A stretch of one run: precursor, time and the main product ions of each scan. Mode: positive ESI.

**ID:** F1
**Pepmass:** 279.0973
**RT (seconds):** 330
peak_mz,intensity %
149.024,100
176.985,64
121.076,61
219.057,44
153.955,43
194.997,26
173.048,25
250.120,23
176.971,20
130.046,19
232.107,19
167.035,17
132.997,14
90.949,14
210.020,13
219.080,13
104.060,11
233.092,11
236.047,11
238.051,11
199.992,11
179.001,11
177.981,10
261.066,10
162.972,10
195.997,10
201.069,10
129.072,9
159.094,9
104.051,9
154.081,8
143.053,8
135.941,8
128.063,8
159.970,8
181.989,7

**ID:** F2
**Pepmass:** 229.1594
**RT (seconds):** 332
peak_mz,intensity %
111.028,100
139.022,91
159.838,19
132.124,16
81.036,16
162.056,16
111.010,15
171.016,15
112.030,15
95.050,14
93.063,14
157.067,13
149.098,13
135.031,13
191.026,13
218.215,13
224.095,13
227.215,13
186.935,12
229.160,12
184.095,12
115.961,11
118.064,11
118.967,11
85.024,11
213.196,11
203.115,10
171.138,10
211.043,10
146.965,9
148.812,9
168.082,9
150.127,9
117.941,8
119.862,8
214.948,7

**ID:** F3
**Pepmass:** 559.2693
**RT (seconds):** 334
peak_mz,intensity %
250.118,100
233.083,29
251.124,25
310.146,23
233.092,22
457.893,18
110.068,17
197.129,17
462.152,16
240.096,16
166.074,15
342.181,15
416.040,15
112.046,14
239.089,14
188.073,14
199.071,14
232.110,14
454.059,14
485.068,14
230.079,13
253.129,13
359.165,13
365.049,13
421.189,13
422.160,13
466.152,13
521.171,13
252.046,13
279.052,13
312.103,13
315.047,13
358.973,13
438.075,13
244.990,12
250.176,12

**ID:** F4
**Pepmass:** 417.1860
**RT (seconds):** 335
peak_mz,intensity %
417.181,100
186.080,32
157.077,24
398.200,20
158.074,19
399.172,17
415.219,17
130.049,17
273.124,17
285.194,16
312.108,16
401.172,16
137.073,16
215.085,16
198.098,15
288.147,15
352.187,14
95.026,14
247.127,13
106.068,12
136.080,12
129.104,11
157.100,11
199.086,11
281.039,11
86.100,11
354.212,11
88.023,11
84.085,10
204.897,10
210.099,10
233.053,10
254.138,10
273.085,10
309.138,10
121.036,10

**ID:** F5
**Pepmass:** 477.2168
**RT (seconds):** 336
peak_mz,intensity %
417.178,100
418.179,24
288.137,16
202.097,8
187.083,8
271.107,7
185.071,7
243.111,7
272.121,6
157.079,6
84.045,6
417.268,5
158.059,5
225.101,5
417.240,4
417.088,4
232.081,4
288.123,4
372.154,4
399.170,4
286.120,4
288.170,4
417.294,4
289.132,4
242.126,3
142.066,3
183.087,3
182.098,3
400.274,3
158.068,2
181.015,2
289.221,2
366.158,2
115.054,2
160.047,2
418.206,2

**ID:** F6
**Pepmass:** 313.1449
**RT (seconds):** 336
peak_mz,intensity %
98.060,100
87.041,77
116.068,77
126.054,72
87.047,49
127.055,44
267.099,40
84.045,37
211.078,36
295.125,31
205.116,31
84.079,28
99.063,28
173.072,27
213.076,27
141.141,26
154.104,26
126.066,25
133.107,25
142.096,25
150.054,25
253.219,25
93.049,24
166.085,24
278.960,24
297.113,24
202.956,23
212.116,23
229.930,23
295.142,23
98.081,23
124.019,23
156.071,23
239.172,23
292.042,23
118.061,22

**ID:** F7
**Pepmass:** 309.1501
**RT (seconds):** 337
peak_mz,intensity %
161.112,100
210.076,82
133.067,76
279.126,51
159.071,49
135.045,45
132.048,41
102.093,40
199.964,40
246.954,40
108.065,39
189.105,39
212.065,39
307.195,39
168.097,38
178.092,38
252.934,38
118.090,36
191.089,36
91.059,35
84.044,34
96.047,34
137.070,34
213.094,34
216.081,34
225.088,34
227.162,34
262.020,34
133.090,33
184.101,33
202.106,33
228.077,33
231.076,33
238.001,33
150.092,32
209.128,32

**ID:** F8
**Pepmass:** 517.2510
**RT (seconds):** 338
peak_mz,intensity %
250.119,100
121.076,32
232.109,23
251.123,13
233.093,7
187.088,5
233.108,5
251.141,3
84.044,2
122.077,2

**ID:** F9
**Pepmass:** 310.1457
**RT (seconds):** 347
peak_mz,intensity %
180.088,100
136.063,22
203.079,9
165.071,8
243.058,8
130.051,7
100.045,6
151.022,6
190.071,6
204.080,6
232.909,6
158.010,5
180.043,5
181.086,5
209.092,5
247.113,5
249.044,5
120.052,5
160.080,5
104.073,5
128.043,5
130.068,5
135.054,5
153.070,5
169.052,5
202.104,5
212.076,5
217.158,5
243.089,5
84.044,5
158.076,5
184.068,5
194.119,5
247.072,5
136.011,5
142.072,5

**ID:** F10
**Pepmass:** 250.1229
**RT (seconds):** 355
peak_mz,intensity %
193.087,100
149.060,27
175.076,26
91.054,20
163.072,16
103.054,12
119.086,11
193.108,11
90.953,10
133.958,9
151.969,9
154.092,9
121.086,9
188.082,9
197.093,9
231.087,8
86.959,8
180.032,8
118.074,8
172.105,8
192.081,8
197.123,8
147.102,8
176.061,8
191.969,8
106.065,7
115.054,7
133.077,7
150.051,7
170.192,7
209.979,7
94.067,7
104.052,7
169.127,7
215.889,7
245.945,7

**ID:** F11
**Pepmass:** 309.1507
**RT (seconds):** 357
peak_mz,intensity %
147.091,100
120.080,84
173.086,72
161.104,59
161.093,56
233.070,56
206.132,54
96.060,51
174.095,51
192.128,51
234.038,51
241.048,51
135.063,48
115.061,46
135.045,46
165.100,46
182.117,46
205.127,46
93.078,45
148.069,45
255.962,45
116.076,44
247.142,44
103.056,42
162.112,42
205.103,42
236.151,42
238.982,42
242.939,42
255.081,42
286.115,42
87.046,41
102.090,41
118.987,41
151.052,41
154.087,41

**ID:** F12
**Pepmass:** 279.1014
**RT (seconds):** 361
peak_mz,intensity %
149.023,100
176.987,62
219.058,55
150.030,43
179.003,29
153.957,25
154.962,21
203.004,19
108.960,19
200.070,19
194.990,17
136.954,17
236.038,16
183.038,16
201.050,15
203.090,14
148.993,14
149.012,14
205.015,13
171.037,12
121.043,11
178.007,11
203.023,11
238.051,11
219.016,10
193.017,10
168.074,9
203.034,9
173.054,9
177.101,9
122.032,8
199.021,8
201.039,8
135.950,8
151.087,8
121.026,7

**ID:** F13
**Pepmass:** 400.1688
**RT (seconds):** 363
peak_mz,intensity %
264.095,100
246.093,34
86.099,23
220.073,20
151.071,18
130.048,18
135.052,18
130.054,17
219.077,17
254.085,17
184.072,16
265.101,15
244.083,14
268.106,14
141.099,13
251.158,13
263.052,13
264.128,13
127.149,13
252.071,13
237.166,12
391.253,12
120.050,12
237.024,12
152.073,11
247.021,11
316.126,11
135.063,11
146.059,11
183.114,11
197.123,11
254.114,11
259.050,11
259.134,11
265.159,11
304.296,11

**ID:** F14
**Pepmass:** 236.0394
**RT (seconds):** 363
peak_mz,intensity %
193.034,100
176.986,89
103.053,40
217.099,36
158.977,31
221.139,28
155.107,26
117.932,25
176.997,25
122.078,24
165.051,23
174.991,23
167.047,22
106.994,22
131.047,22
148.023,22
194.004,22
194.992,22
115.051,21
177.079,21
97.011,20
121.094,20
144.097,20
166.101,20
89.031,20
149.034,20
194.038,20
222.105,20
107.963,19
175.015,19
151.935,18
177.013,18
220.161,18
84.048,18
113.027,18
134.088,18

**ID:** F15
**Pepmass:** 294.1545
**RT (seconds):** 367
peak_mz,intensity %
233.095,100
167.081,72
151.068,62
122.062,47
278.120,42
120.041,40
150.055,40
84.045,35
135.063,32
120.082,27
231.116,27
201.064,26
247.068,26
135.055,24
264.100,24
130.047,22
130.067,21
279.090,21
95.048,20
189.111,17
166.086,15
167.100,14
261.092,14
276.126,14
190.072,13
120.062,11
221.108,10
108.066,10
185.077,10
119.012,10
176.055,9
252.144,9
86.109,9
253.926,8
186.095,8
253.970,8

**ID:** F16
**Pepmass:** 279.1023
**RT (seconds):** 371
peak_mz,intensity %
176.985,100
149.025,81
177.103,70
219.058,62
150.027,43
240.137,43
173.051,41
178.999,39
202.998,38
215.080,33
233.093,31
196.008,30
129.068,30
247.077,29
194.992,25
135.097,23
84.045,22
238.046,22
223.023,21
83.058,21
153.959,20
155.065,20
177.071,19
236.045,19
183.038,19
150.064,19
150.051,18
136.955,18
231.114,18
234.093,18
232.113,16
205.012,16
234.102,16
88.972,15
226.074,15
131.064,14

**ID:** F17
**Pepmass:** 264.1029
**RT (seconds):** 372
peak_mz,intensity %
246.087,100
205.097,48
132.043,41
129.070,40
205.092,40
116.061,34
136.061,34
205.101,34
84.048,33
206.091,32
262.196,28
94.060,26
180.057,25
221.966,24
245.112,24
116.074,23
153.973,23
239.058,23
262.117,23
142.046,23
213.109,23
135.055,22
150.037,22
177.066,22
201.106,22
207.092,22
234.153,22
161.093,21
171.002,21
80.051,21
166.087,21
171.088,21
174.089,21
111.108,20
154.052,20
177.093,20

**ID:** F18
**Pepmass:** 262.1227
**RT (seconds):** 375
peak_mz,intensity %
176.986,100
89.038,63
175.066,63
244.117,63
224.090,59
216.113,46
262.121,37
205.084,35
227.906,33
130.055,32
102.975,28
106.071,28
167.103,27
232.108,27
120.077,26
171.084,25
194.096,25
142.070,24
148.980,24
161.100,24
162.979,24
238.039,24
246.086,24
118.069,23
133.051,23
145.073,23
191.024,23
147.082,23
153.963,23
159.078,23
218.095,23
231.134,23
250.086,23
84.960,22
105.031,22
127.039,22

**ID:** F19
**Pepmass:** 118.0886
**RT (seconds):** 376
peak_mz,intensity %
118.087,100
96.012,7
116.076,7
113.962,6
108.121,3
102.132,3
109.094,2

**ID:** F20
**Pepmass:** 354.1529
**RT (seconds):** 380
peak_mz,intensity %
225.104,100
180.081,50
181.089,36
182.103,35
290.136,34
246.078,28
264.036,24
119.086,23
272.101,23
260.046,23
172.075,21
315.180,21
116.066,21
125.064,21
207.883,21
85.052,20
120.090,20
153.072,20
178.029,20
258.073,20
284.158,20
206.014,19
248.190,19
166.083,19
173.058,19
264.108,19
312.113,19
182.082,18
186.933,18
308.132,18
335.191,18
171.004,18
193.054,18
199.071,18
208.062,18
228.889,18

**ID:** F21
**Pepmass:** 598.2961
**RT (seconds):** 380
peak_mz,intensity %
598.300,100
110.071,42
197.093,14
220.077,12
400.957,12
321.094,11
240.079,10
512.384,10
589.273,10
310.137,10
453.221,10
343.008,10
86.103,10
133.084,10
223.174,10
428.924,10
442.153,10
505.201,10
516.738,10
168.062,9
202.123,9
209.101,9
288.830,9
331.909,9
394.932,9
419.510,9
571.150,9
574.107,9
587.391,9
94.066,9
227.070,9
244.083,9
407.099,9
199.118,9
250.120,9
335.169,9

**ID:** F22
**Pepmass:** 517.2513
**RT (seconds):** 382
peak_mz,intensity %
250.119,100
121.076,58
232.108,27
268.128,22
251.123,14
250.137,13
517.245,9
233.094,7
233.113,6
499.224,5
106.066,5
104.049,4
186.107,4
187.086,4
269.131,3
251.142,3
122.079,3
250.163,3
122.064,3
250.170,3
268.148,3
188.084,3
187.110,3
187.113,3
388.190,2
232.061,2

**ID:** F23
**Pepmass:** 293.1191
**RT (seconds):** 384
peak_mz,intensity %
191.120,100
149.109,54
84.043,39
247.104,39
91.056,26
136.077,26
130.048,24
137.073,24
165.054,24
149.995,22
291.121,22
230.092,21
182.079,19
166.064,16
254.148,16
195.945,15
175.136,14
254.194,14
145.049,14
153.955,14
123.079,13
135.082,13
149.982,13
163.930,13
247.214,13
156.082,13
203.121,13
233.098,12
209.055,12
272.167,12
132.083,12
136.093,12
120.077,11
144.081,11
166.135,11
185.050,11

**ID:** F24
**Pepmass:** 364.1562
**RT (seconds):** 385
peak_mz,intensity %
172.076,100
217.098,74
364.151,61
158.065,54
159.066,49
264.136,38
200.067,35
146.061,35
235.117,34
84.044,33
218.083,31
320.147,27
130.052,26
172.095,25
346.151,25
127.049,25
118.064,24
173.077,24
219.093,24
130.067,23
302.130,23
346.138,22
131.047,20
135.095,19
117.069,18
135.057,18
118.088,18
203.083,18
173.074,17
154.087,17
214.035,17
84.084,16
154.074,15
144.082,15
156.085,15
182.060,15

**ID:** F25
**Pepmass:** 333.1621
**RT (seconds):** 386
peak_mz,intensity %
145.076,100
169.076,84
187.086,23
204.110,22
130.048,12
144.066,9
188.086,8
272.106,7
84.046,7
155.087,7
205.116,6
146.077,6
254.152,6
168.106,4
330.299,4
154.064,4
274.118,4
219.125,4
320.134,4
151.029,4
188.920,4
189.074,4
330.010,4
193.011,4
315.144,4
89.963,4
133.065,4
186.103,4
204.034,4
243.079,4
101.070,4
172.087,4
177.960,4
237.135,4
247.120,4
257.117,4

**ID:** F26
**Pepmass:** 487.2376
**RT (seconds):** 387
peak_mz,intensity %
212.120,100
214.127,66
322.115,46
323.151,43
171.114,37
212.145,36
106.066,34
339.124,34
462.218,34
175.222,31
359.170,31
391.005,31
183.112,31
232.106,31
214.089,30
340.134,30
84.055,29
219.075,29
332.107,29
405.201,29
120.045,28
127.080,26
157.050,26
159.103,26
196.084,26
389.227,26
485.276,26
177.074,25
203.082,25
238.126,25
276.007,25
339.149,25
377.267,25
394.044,25
412.087,25
468.191,25

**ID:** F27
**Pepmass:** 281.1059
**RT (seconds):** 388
peak_mz,intensity %
279.094,100
149.026,77
279.118,27
219.057,15
153.954,14
209.086,14
136.947,12
136.955,11
150.028,10
263.145,10
197.011,9
218.113,9
93.034,8
145.091,8
162.041,8
274.229,8
163.086,7
91.053,7
170.118,7
247.985,7
176.985,7
197.177,7
219.070,7
107.062,7
150.056,7
197.035,7
199.053,7
133.030,7
149.083,7
153.072,7
174.085,7
197.945,7
149.094,6
204.091,6
134.017,6
172.059,6

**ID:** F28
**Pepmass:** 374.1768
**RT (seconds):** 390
peak_mz,intensity %
338.152,100
168.082,86
202.106,68
202.768,64
218.111,64
241.102,59
109.061,58
113.107,56
261.151,56
340.182,56
116.070,54
266.080,54
135.087,53
181.094,53
227.121,53
310.150,53
329.131,53
86.097,51
115.031,51
153.130,51
174.111,51
193.090,51
242.128,51
313.120,51
154.088,49
181.081,49
213.058,49
241.074,49
279.000,49
292.068,49
84.079,47
153.109,47
165.049,47
169.086,47
187.073,47
278.098,47

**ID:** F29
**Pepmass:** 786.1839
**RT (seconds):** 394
peak_mz,intensity %
439.106,100
786.178,69
348.077,67
136.064,57
440.139,18
349.092,17
440.097,17
349.070,16
450.540,14
747.554,14
250.086,13
363.845,13
442.530,12
639.614,12
754.733,12
301.041,11
431.522,11
130.049,11
214.109,11
216.076,11
517.114,11
723.241,11
247.122,11
425.071,11
468.293,11
533.191,11
696.118,11
396.180,10
627.081,10
631.201,10
441.108,10
441.137,10
641.140,10
722.977,10
783.876,10
448.038,10

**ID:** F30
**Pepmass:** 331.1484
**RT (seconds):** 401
peak_mz,intensity %
185.072,100
130.067,32
186.078,24
185.089,17
186.089,12
157.076,10
157.088,9
188.073,9
154.085,8
140.045,7
170.061,7
140.055,7
133.949,6
261.102,5
158.080,5
264.972,5
310.671,5
169.048,5
90.042,5
185.137,5
202.097,5
285.179,5
231.891,5
147.076,5
189.986,5
224.104,5
322.155,5
86.064,4
117.056,4
132.066,4
175.978,4
178.080,4
200.065,4
210.087,4
283.145,4
284.115,4

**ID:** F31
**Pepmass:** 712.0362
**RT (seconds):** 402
peak_mz,intensity %
173.128,100
201.124,54
129.100,43
173.145,32
201.145,25
528.324,24
222.092,22
228.133,20
84.039,18
254.163,18
262.127,17
705.683,17
662.313,16
692.786,16
139.021,15
333.207,15
355.160,15
356.376,15
357.273,15
596.433,15
269.130,15
366.193,15
390.185,15
485.260,15
101.074,14
146.118,14
227.134,14
263.111,14
355.178,14
356.133,14
562.124,14
697.262,14
706.696,14
128.104,14
141.070,14
179.066,14

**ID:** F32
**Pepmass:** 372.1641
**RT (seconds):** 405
peak_mz,intensity %
354.146,100
180.080,34
209.084,19
225.106,18
210.093,16
355.150,12
355.145,12
193.091,10
168.081,9
180.101,8
228.102,8
181.088,8
121.080,7
167.069,6
354.181,6
196.076,5
218.114,5
354.197,5
183.083,4
370.157,4
208.076,4
291.108,4
182.094,4
243.109,4
292.146,4
167.078,4
194.125,4
217.089,4
171.060,4
346.955,4
211.090,4
290.132,3
198.091,3
309.129,3
295.176,3
221.096,3

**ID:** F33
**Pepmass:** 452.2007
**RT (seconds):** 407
peak_mz,intensity %
233.106,100
452.197,95
250.119,52
379.174,49
232.109,42
206.095,30
234.117,19
171.092,19
262.133,18
205.086,16
379.197,14
380.180,14
207.099,13
219.093,13
231.088,13
218.100,12
234.132,11
121.078,10
204.081,9
234.148,9
308.097,9
347.151,9
323.135,8
235.116,8
232.215,7
338.138,7
378.169,7
406.046,7
100.088,7
119.061,7
147.075,6
362.777,6
370.721,6
379.366,6
218.122,6
229.090,6

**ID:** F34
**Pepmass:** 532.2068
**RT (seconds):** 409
peak_mz,intensity %
250.118,100
292.141,55
201.089,52
298.855,44
291.067,38
522.685,38
253.931,34
285.101,34
158.991,33
366.161,31
170.058,30
250.140,30
398.071,30
457.085,29
333.084,28
129.071,28
229.107,28
318.149,28
392.650,28
432.814,28
151.007,27
292.906,27
309.094,27
309.116,27
532.200,27
84.085,26
121.009,26
160.043,26
232.113,26
234.102,26
238.088,26
251.124,26
316.028,26
400.136,26
136.077,25
163.041,25

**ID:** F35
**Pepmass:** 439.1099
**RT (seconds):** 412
peak_mz,intensity %
130.049,100
341.128,83
397.091,83
202.097,68
329.148,68
322.659,64
104.047,63
197.129,63
422.884,63
422.157,61
207.081,59
268.159,59
276.142,59
282.177,59
394.172,58
397.687,58
121.077,56
132.078,56
245.110,56
260.027,54
291.179,54
305.137,53
321.033,53
340.925,53
359.684,53
116.071,51
156.073,51
229.007,51
245.028,51
254.119,51
279.883,51
305.087,51
306.015,51
169.111,49
217.984,49
250.995,49

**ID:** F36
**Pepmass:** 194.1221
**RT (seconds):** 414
peak_mz,intensity %
135.043,100
194.121,45
107.048,28
133.065,22
136.041,13
106.072,12
142.021,8
79.042,7
116.970,7
123.078,7
109.110,6
156.098,6
102.946,6
148.092,6
95.045,6
97.005,6
136.071,6
90.046,6
166.085,5
89.039,5
106.980,5
171.024,5
89.047,5
106.991,5
116.050,5
136.989,4
192.090,4
105.069,4
108.056,4
115.054,4
117.000,4
94.963,4
178.103,4
91.104,3
95.113,3
111.052,3

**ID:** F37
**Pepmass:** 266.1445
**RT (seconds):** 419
peak_mz,intensity %
85.029,100
207.066,51
105.033,46
86.031,11
208.069,10
84.081,10
144.105,6
130.050,5
137.070,4
203.080,4
123.044,4
154.069,4
182.942,3
247.915,3
207.122,3
237.142,3
244.193,3
77.041,3
220.114,3
110.043,3
219.100,3
84.043,3
141.054,3
205.088,3
85.056,3
92.049,3
118.940,3
123.056,3
219.946,3
192.062,3
106.036,3
121.084,3
133.088,3
140.046,3
186.090,3
189.082,3

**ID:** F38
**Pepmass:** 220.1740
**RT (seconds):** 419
peak_mz,intensity %
161.096,100
176.986,25
178.107,23
160.075,22
84.044,22
145.056,18
159.964,16
143.082,16
153.963,14
115.077,12
90.955,12
162.029,12
115.949,11
170.890,11
196.069,11
128.064,11
143.072,11
145.097,11
100.977,11
114.941,11
156.077,11
95.039,10
124.046,10
135.061,10
157.079,10
177.003,10
177.101,10
99.070,10
215.903,10
90.948,10
135.041,9
139.032,9
148.991,9
163.079,9
189.009,9
194.994,9

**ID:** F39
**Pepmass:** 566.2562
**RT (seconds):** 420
peak_mz,intensity %
266.115,100
137.072,21
264.097,14
267.117,12
203.081,11
264.107,10
253.110,9
138.077,6
175.088,5
246.084,5
130.050,5
265.102,5
249.086,5
266.139,4
246.097,4
266.150,4
366.147,4
119.060,3
175.116,3
135.054,3
366.161,3
385.179,3
203.106,2
84.044,2
250.085,2
254.111,2
387.914,2

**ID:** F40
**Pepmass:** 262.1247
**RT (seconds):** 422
peak_mz,intensity %
216.115,100
233.012,48
148.991,45
120.083,44
179.003,43
159.972,43
148.997,42
153.968,39
115.055,38
187.072,36
153.955,35
205.088,34
91.057,33
153.094,31
137.045,29
159.960,29
135.087,28
167.971,27
180.980,26
134.995,25
200.126,25
103.075,24
136.061,24
165.077,24
162.011,23
194.994,23
198.982,23
243.046,23
136.951,23
177.980,23
191.039,23
208.097,23
244.071,23
116.075,22
158.982,22
161.095,22
